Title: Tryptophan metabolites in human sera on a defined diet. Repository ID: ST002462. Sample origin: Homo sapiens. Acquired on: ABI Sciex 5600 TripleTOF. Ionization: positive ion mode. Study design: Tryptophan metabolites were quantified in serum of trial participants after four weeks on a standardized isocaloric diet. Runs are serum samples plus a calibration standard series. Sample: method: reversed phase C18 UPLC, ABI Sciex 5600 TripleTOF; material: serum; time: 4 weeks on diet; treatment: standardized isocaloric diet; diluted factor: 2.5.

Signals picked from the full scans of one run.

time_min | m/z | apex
15.68 | 115.085 | 3.2e2
15.68 | 264.448 | 3.2e2
15.68 | 471.402 | 3.2e2
15.68 | 409.342 | 3.2e2
15.68 | 282.284 | 3.1e2
15.68 | 85.108 | 3.1e2
15.68 | 417.385 | 3.0e2
15.68 | 367.261 | 3.0e2
15.68 | 223.267 | 2.4e2
15.68 | 368.344 | 2.2e2
15.68 | 389.245 | 1.9e2
15.68 | 464.401 | 1.7e2
15.68 | 293.281 | 1.5e2
15.68 | 389.385 | 1.3e2
15.68 | 311.217 | 1.3e2
15.68 | 466.415 | 9.8e1
15.72 | 367.380 | 6.1e2
15.72 | 481.409 | 5.1e2
15.72 | 324.328 | 4.3e2
15.72 | 381.304 | 3.0e2
15.72 | 346.301 | 2.8e2
15.72 | 477.378 | 2.6e2
15.72 | 483.429 | 2.4e2
15.72 | 405.387 | 2.3e2
15.72 | 429.314 | 2.3e2
15.72 | 489.384 | 2.3e2
15.72 | 364.309 | 1.9e2
15.72 | 359.339 | 1.7e2
15.76 | 451.428 | 5.7e2
15.76 | 367.341 | 3.3e2
15.76 | 354.228 | 3.2e2
15.76 | 445.421 | 2.5e2
15.76 | 417.354 | 2.4e2
15.76 | 350.242 | 2.1e2
15.76 | 385.229 | 2.0e2
15.76 | 466.235 | 1.6e2
15.76 | 351.296 | 1.6e2
15.76 | 357.296 | 1.2e2
15.76 | 319.261 | 1.2e2
15.79 | 471.189 | 1.1e3
15.79 | 165.181 | 7.3e2
15.79 | 433.422 | 7.0e2
15.79 | 393.135 | 6.2e2
15.79 | 493.446 | 3.9e2
15.79 | 415.410 | 3.7e2
15.79 | 423.402 | 3.7e2
15.79 | 311.294 | 3.5e2
15.79 | 420.371 | 2.9e2
15.79 | 459.365 | 2.5e2
15.79 | 339.332 | 2.0e2
15.79 | 377.313 | 1.9e2
15.79 | 255.260 | 1.8e2
15.79 | 435.403 | 1.6e2
15.79 | 293.172 | 1.1e2
15.83 | 353.222 | 4.3e2
15.83 | 309.335 | 3.3e2
15.83 | 493.173 | 3.2e2
15.83 | 291.301 | 2.2e2
15.83 | 299.290 | 2.1e2
15.83 | 368.384 | 2.0e2
15.87 | 467.359 | 8.7e2
15.87 | 341.308 | 8.4e2
15.87 | 297.277 | 7.5e2
15.87 | 337.276 | 3.9e2
15.87 | 415.205 | 3.1e2
15.87 | 61.044 | 2.8e2
15.87 | 307.296 | 2.6e2
15.87 | 354.345 | 1.1e2
15.87 | 328.301 | 9.8e1
15.91 | 487.403 | 1.1e3
15.91 | 449.421 | 9.6e2
15.91 | 465.416 | 8.1e2
15.91 | 361.353 | 5.1e2
15.91 | 382.272 | 4.6e2
15.91 | 431.329 | 4.1e2
15.91 | 345.320 | 4.1e2
15.91 | 373.319 | 3.8e2
15.91 | 490.423 | 3.8e2
15.91 | 313.181 | 3.4e2
15.91 | 457.397 | 2.6e2
15.91 | 329.283 | 2.2e2
15.91 | 394.346 | 2.1e2
15.91 | 433.344 | 2.1e2
15.91 | 425.270 | 2.0e2
15.91 | 455.371 | 1.7e2
15.91 | 323.264 | 1.5e2
15.91 | 283.210 | 1.3e2
15.91 | 330.286 | 1.2e2
15.95 | 366.308 | 9.1e2
15.95 | 320.295 | 2.8e2
15.95 | 364.261 | 2.8e2
15.95 | 253.246 | 2.3e2
15.95 | 235.232 | 2.3e2
15.95 | 280.196 | 2.0e2
15.95 | 319.300 | 1.8e2
15.99 | 423.308 | 7.4e2
15.99 | 224.226 | 6.1e2
15.99 | 468.402 | 5.3e2
15.99 | 257.204 | 2.1e2
15.99 | 463.436 | 2.1e2
